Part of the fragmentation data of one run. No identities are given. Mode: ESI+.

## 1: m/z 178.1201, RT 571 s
Major (>33%):
178.1231
Moderate (8-33%):
91.0556 119.0508
Minor (<8%):
133.0379

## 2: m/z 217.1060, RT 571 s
Major (>33%):
217.1057
Moderate (8-33%):
80.9467
Minor (<8%):
151.9354 161.0928 191.1777

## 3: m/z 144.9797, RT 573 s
Major (>33%):
121.9667 131.9602
Moderate (8-33%):
103.0853 144.9828
Minor (<8%):
103.9547 119.9672 121.9336 123.9662

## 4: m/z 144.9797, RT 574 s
Major (>33%):
121.9666 131.9626
Moderate (8-33%):
132.9656 144.9809
Minor (<8%):
133.9629

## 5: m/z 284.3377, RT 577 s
Major (>33%):
80.9462 116.0713 125.0837 138.0459 203.1774 216.9210 228.0246 251.1613 261.8997 262.0823 265.2467 267.1893

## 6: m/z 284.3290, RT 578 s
Major (>33%):
284.3315
Moderate (8-33%):
80.9487
Minor (<8%):
82.9446 125.1322 154.0092 207.1747 216.9336 245.1198 268.2594 282.2709

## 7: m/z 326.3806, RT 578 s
Major (>33%):
90.9748 324.3621 326.3766
Moderate (8-33%):
80.9479 186.2207 284.2796 285.2554 299.0640
Minor (<8%):
137.0225 158.9492 263.8940 284.8165 299.3017

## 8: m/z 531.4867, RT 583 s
Major (>33%):
531.4845
Moderate (8-33%):
135.0944 529.3866
Minor (<8%):
158.9531 192.9165 226.9392 236.8546 299.1426 303.1464 323.9712 411.2390 445.9843 450.4189 452.2864

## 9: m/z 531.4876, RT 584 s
Major (>33%):
531.4895
Minor (<8%):
136.0364 141.0961 147.0804 226.9508 282.7457 313.2705 365.0251 481.8965 487.2900 490.9069 497.3632 506.3062 511.4015

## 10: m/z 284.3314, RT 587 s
Major (>33%):
284.3305
Moderate (8-33%):
80.9456 111.1233 158.9641
Minor (<8%):
90.9784 96.0552 133.0867 147.0057 155.1017 216.9207 217.0473 241.2784 244.0215 259.8868

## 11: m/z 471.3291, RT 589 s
Major (>33%):
471.3263
Moderate (8-33%):
175.0550 286.1040 336.9721 365.2354 469.4009
Minor (<8%):
77.0017 117.0926 134.0885 204.9867 271.0614 354.9789 399.9193 409.2690

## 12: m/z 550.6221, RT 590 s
Major (>33%):
550.6293
Moderate (8-33%):
80.9505 87.0438 216.9197 298.3486 534.4241
Minor (<8%):
133.0919 144.0742 223.0733 261.1743 315.0435 334.9766 383.2196 540.3350

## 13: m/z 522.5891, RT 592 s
Major (>33%):
124.0910 158.9694 190.9022 216.9211 218.9227 251.2706 271.3250 400.7462 450.4897 509.3777 520.5832
Moderate (8-33%):
254.2650 270.2524 270.3248

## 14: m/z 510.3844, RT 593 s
Major (>33%):
508.5806
Moderate (8-33%):
80.9494 216.9207 283.1751 311.1757
Minor (<8%):
227.2339 254.2526 256.2605 283.2656 284.3333 387.2559 433.2994 465.3783 507.3254

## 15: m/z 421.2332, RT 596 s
Major (>33%):
421.2349
Moderate (8-33%):
146.9826 321.1419
Minor (<8%):
80.9488 82.9444 85.1045 99.1202 133.0841 156.9458 216.9245 221.0534 322.1477 379.3046 419.2749

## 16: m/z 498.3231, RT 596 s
Major (>33%):
495.5695 496.5752
Moderate (8-33%):
87.0453 101.0696 494.5760
Minor (<8%):
96.9203 203.1251 226.9521 233.0125 247.0407 370.2370 480.4012 496.3211 498.3260

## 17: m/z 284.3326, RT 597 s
Major (>33%):
284.3305
Moderate (8-33%):
80.9893 90.9772 216.9275 227.1005
Minor (<8%):
80.9479 103.0370 141.0926 156.8902 215.0869 232.0578 246.9744 267.0038

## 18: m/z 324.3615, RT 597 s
Major (>33%):
324.3619
Moderate (8-33%):
87.0414 90.9762 158.9633 322.3553
Minor (<8%):
95.0875 125.1370 145.0870 186.2255 196.0896 203.1264 241.9809 248.9576 254.9934

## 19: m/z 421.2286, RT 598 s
Major (>33%):
421.2321
Moderate (8-33%):
146.9833
Minor (<8%):
89.0608 161.0834 196.8656 203.0467 216.9190 221.0531 223.1185 224.1178 229.2136 321.1414 322.1487 419.2756

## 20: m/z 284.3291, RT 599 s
Major (>33%):
284.3328
Moderate (8-33%):
80.9491
Minor (<8%):
90.9780 118.9675 120.9689 148.9190 185.2076 216.9303 219.0704 241.2787 242.2856 266.2828 267.1407 272.7990

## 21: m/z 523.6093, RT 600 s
Major (>33%):
523.6028
Minor (<8%):
90.9776 132.9332 135.0090 216.9239 270.3105 327.1995 340.9677 454.9739 470.7221 509.3940 510.3837 520.5860 521.5883

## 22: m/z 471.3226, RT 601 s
Major (>33%):
471.3269
Moderate (8-33%):
133.0783 232.1254 269.0011 468.3451 469.3077
Minor (<8%):
80.9279 162.0533 203.1352 301.1515 332.8321 404.9512 423.3308 454.9788

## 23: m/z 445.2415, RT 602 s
Major (>33%):
443.3314 445.2415
Moderate (8-33%):
80.9515 87.0424 177.0561 240.9739 249.1383 278.1332 299.1620 341.1903 381.3035 399.1892 399.2470 441.4200

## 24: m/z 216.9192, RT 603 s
Major (>33%):
80.9476
Moderate (8-33%):
90.9763 159.1152
Minor (<8%):
158.9638

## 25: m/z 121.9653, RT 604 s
Major (>33%):
121.9654
Minor (<8%):
105.0687

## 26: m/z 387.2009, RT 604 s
Major (>33%):
387.2020
Moderate (8-33%):
82.9460 107.0823 117.0896 189.0468 206.9008 216.9258 219.9188 295.1867 341.1918 385.2532 385.2950
Minor (<8%):
193.1203 218.9181

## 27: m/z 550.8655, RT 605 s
Major (>33%):
118.0979 133.0837 204.1313 207.0390 216.9207 223.0618 224.0634 273.2005 285.0526 298.3436 318.9151 461.8569 548.3024 549.0092

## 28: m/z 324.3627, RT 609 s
Major (>33%):
90.9766 324.3647
Moderate (8-33%):
87.0447 157.0895 218.0726 245.1184 321.9814 322.3503
Minor (<8%):
158.9610 195.1277 198.0218 267.0967 279.1762 283.3139

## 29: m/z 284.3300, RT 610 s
Major (>33%):
284.3293
Moderate (8-33%):
85.0642 90.9768 216.9196 224.1435 269.1189
Minor (<8%):
80.9412 89.0577 135.0424 142.9762 148.9318 239.1334 242.2876 271.1019

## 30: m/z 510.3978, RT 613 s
Major (>33%):
508.5791
Moderate (8-33%):
133.0883 157.1241 257.2729 283.1801 510.3931
Minor (<8%):
89.0604 207.1248 228.2354 256.2651 284.1767 311.1612 429.3973 494.3837

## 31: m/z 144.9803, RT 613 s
Major (>33%):
121.9662 144.9826
Moderate (8-33%):
131.9617

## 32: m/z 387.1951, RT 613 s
Major (>33%):
387.1991
Moderate (8-33%):
325.1325 385.2555 385.2961
Minor (<8%):
80.9479 90.9763 147.9955 182.9709 189.0547 237.0488 283.0551 319.0393 341.1897 355.1791

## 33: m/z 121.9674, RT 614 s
Major (>33%):
121.9666
Minor (<8%):
103.9527

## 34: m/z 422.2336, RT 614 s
Major (>33%):
321.1404 422.2368
Moderate (8-33%):
90.9770 113.1357 141.0878 146.9836 195.1207 217.9026 221.0580 241.1758 322.1462 377.3279 405.3185 407.3387

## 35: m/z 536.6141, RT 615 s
Major (>33%):
282.2787 299.3091 536.6174
Moderate (8-33%):
133.0817 151.0709 232.9643 239.1446 263.8931 282.0215 282.3174 283.2626 342.8712 454.9656 527.3915

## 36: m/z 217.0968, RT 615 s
Major (>33%):
80.9478 90.9757
Moderate (8-33%):
148.9354 150.1414 158.0203

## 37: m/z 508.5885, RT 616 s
Major (>33%):
508.5833
Moderate (8-33%):
216.9263 506.5636
Minor (<8%):
87.0360 89.0618 125.0229 135.0054 174.0079 256.2985 282.2812 283.2693 290.8487 493.4037 495.3381

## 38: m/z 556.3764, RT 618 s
Major (>33%):
87.0435 554.4318 556.3726
Moderate (8-33%):
203.1229 204.1279 216.9229 218.9206 261.1640 268.9925 327.2015 371.2212 421.2291 509.4020 553.3434

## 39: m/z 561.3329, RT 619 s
Major (>33%):
282.2788 559.3815 559.5128 561.3250
Moderate (8-33%):
151.1380 154.9679 404.9873 422.2382 515.3167 519.0140 547.3401 558.3748 559.1208 559.3306

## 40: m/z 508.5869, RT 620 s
Major (>33%):
508.5859
Moderate (8-33%):
177.1093 465.3801 468.9908 493.4079
Minor (<8%):
175.0331 200.9251 271.2654 299.3109 372.9051 372.9672 403.8229 418.8498 447.2773

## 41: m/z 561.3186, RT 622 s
Major (>33%):
559.3785 559.5204
Moderate (8-33%):
87.0427 158.9624 177.1111 188.0597 226.9538 282.2786 310.3094 360.3224 396.1632 422.9594 558.3358 558.5239

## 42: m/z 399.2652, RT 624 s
Major (>33%):
199.0712 299.1630
Moderate (8-33%):
101.0945 125.0016 200.0715 397.1895
Minor (<8%):
104.9715 153.0904 270.9785 272.9748 282.2894 311.2876 330.1685 347.1022

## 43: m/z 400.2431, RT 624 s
Major (>33%):
101.0958 199.0733 299.1620 300.1636
Moderate (8-33%):
200.0763 243.0967
Minor (<8%):
90.9769 143.0078 216.9211 283.2649 301.1606 302.0450 311.2983 343.2109

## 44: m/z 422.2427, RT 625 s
Major (>33%):
146.9840 321.1442 422.2373
Moderate (8-33%):
195.1187 203.0434 216.9205 221.0517 226.9531 239.1464
Minor (<8%):
135.0021 161.0899 223.1172 287.9735 377.3306

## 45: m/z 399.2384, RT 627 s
Major (>33%):
199.0705 299.1615
Moderate (8-33%):
83.0869 101.0954 300.1024 300.1619 301.1713 311.2922
Minor (<8%):
143.0130 192.9519 232.9848 234.7707 299.0924 327.2010

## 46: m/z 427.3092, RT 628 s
Major (>33%):
157.9922 177.1119 259.1011 272.0817 298.9656 311.2984 312.9248 351.3385 358.9629 361.0537 379.2968 381.1732 425.2900 425.3747

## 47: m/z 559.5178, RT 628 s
Major (>33%):
559.5204
Minor (<8%):
87.0440 89.0637 242.2805 281.0236 283.2813 352.9005 440.9675 457.2757 477.0317 556.3708 556.4215 557.3668 557.4448

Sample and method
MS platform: maXis
Study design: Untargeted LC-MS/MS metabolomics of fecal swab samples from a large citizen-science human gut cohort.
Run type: blank
Data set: AmericanGut3K dataset
